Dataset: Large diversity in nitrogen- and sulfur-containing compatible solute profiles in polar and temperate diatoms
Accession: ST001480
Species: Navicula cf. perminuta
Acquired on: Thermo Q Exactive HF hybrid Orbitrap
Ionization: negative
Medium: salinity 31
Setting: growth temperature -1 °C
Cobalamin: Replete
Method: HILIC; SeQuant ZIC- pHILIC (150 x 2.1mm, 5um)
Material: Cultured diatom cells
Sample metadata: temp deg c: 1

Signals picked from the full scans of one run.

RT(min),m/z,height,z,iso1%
0.17,60.983,9.5e5,-,-
0.20,106.040,9.5e6,-,-
0.20,255.233,1.5e6,-,-
0.20,82.040,1.4e6,-,-
0.20,107.035,1.2e6,-,-
0.20,61.017,7.6e5,-,-
0.21,61.001,1.0e6,-,-
0.24,61.987,5.9e6,-,-
0.24,61.001,1.3e6,-,-
0.27,60.983,8.9e5,-,-
0.42,61.987,5.4e6,-,-
0.45,60.983,1.2e6,-,-
0.51,106.040,5.5e6,-,-
0.51,107.035,8.0e5,-,-
0.58,212.075,8.7e7,1,10
0.58,61.987,5.6e6,-,-
0.59,156.012,9.3e6,1,7
0.70,83.024,2.1e6,-,-
0.70,82.040,7.6e5,-,-
0.77,61.001,1.0e6,-,-
0.78,61.987,5.4e6,-,-
0.81,106.040,7.4e6,1,5
0.81,109.040,1.2e6,-,-
0.81,91.029,1.0e6,-,-
0.81,65.013,9.8e5,-,-
0.81,82.040,8.8e5,-,-
0.88,60.967,7.5e5,-,-
0.91,60.983,1.4e6,-,-
0.93,61.987,5.5e6,-,-
1.04,106.040,7.3e6,-,-
1.04,107.035,1.4e6,-,-
1.04,82.040,9.6e5,-,-
1.07,60.983,9.4e5,-,-
1.13,106.040,9.1e6,1,5
1.13,109.040,1.3e6,-,-
1.13,65.013,1.1e6,-,-
1.13,91.029,1.0e6,-,-
1.13,132.056,9.0e5,-,-
1.13,82.040,8.4e5,-,-
1.19,61.017,9.5e5,-,-
1.21,60.967,1.1e6,-,-
1.27,60.983,1.1e6,-,-
1.33,106.040,8.0e6,1,5
1.33,107.035,1.4e6,-,-
1.33,91.029,9.5e5,-,-
1.33,132.056,8.6e5,-,-
1.38,61.000,1.2e6,-,-
1.41,60.983,1.2e6,-,-
1.45,61.987,6.8e6,-,-
1.47,249.977,8.7e5,-,-
1.52,61.987,5.1e6,-,-
1.56,60.967,9.1e5,-,-
1.64,106.040,7.7e6,1,4
1.64,107.035,1.3e6,-,-
1.64,60.983,1.2e6,-,-
1.64,132.056,1.1e6,-,-
1.66,91.029,1.0e6,-,-
1.67,65.013,1.9e6,-,-
1.67,109.040,1.1e6,-,-
1.67,82.040,1.1e6,-,-
1.75,249.186,1.9e6,1,18
1.77,247.170,5.8e7,1,18
1.77,162.982,2.1e6,-,-
1.77,60.008,1.9e6,-,-
1.77,83.024,1.5e6,-,-
1.77,61.001,7.6e5,-,-
1.78,116.927,2.7e6,-,-
1.78,118.991,1.3e6,-,-
1.78,317.212,9.1e5,1,20
1.78,293.176,8.6e5,-,-
1.80,60.992,6.4e8,-,-
1.80,333.207,6.0e7,1,22
1.80,61.987,5.3e6,-,-
1.81,199.170,1.9e7,1,12
1.81,315.197,1.0e6,1,22
1.83,337.239,7.4e5,-,-
1.87,171.138,3.1e6,1,8
1.87,186.154,1.5e6,1,11
1.87,173.118,9.8e5,-,-
1.90,172.138,2.9e6,1,9
1.92,157.123,6.8e6,1,10
1.98,143.107,3.3e6,1,11
1.98,309.207,7.5e5,1,22
1.99,61.001,1.2e6,-,-
2.02,106.040,6.7e6,-,-
2.02,107.035,1.3e6,-,-
2.02,109.040,1.1e6,-,-
2.02,91.029,1.0e6,-,-
2.02,65.013,9.4e5,-,-
2.02,82.040,9.4e5,-,-
2.04,351.218,2.0e7,1,21
2.04,60.983,1.1e6,-,-
2.07,61.000,1.1e6,-,-
2.08,349.202,1.4e6,1,36
2.12,129.091,1.8e6,1,8
2.13,106.040,7.6e6,1,7
2.15,109.040,1.3e6,-,-
2.15,91.029,1.0e6,-,-
2.15,65.013,9.9e5,-,-
2.15,82.040,9.6e5,-,-
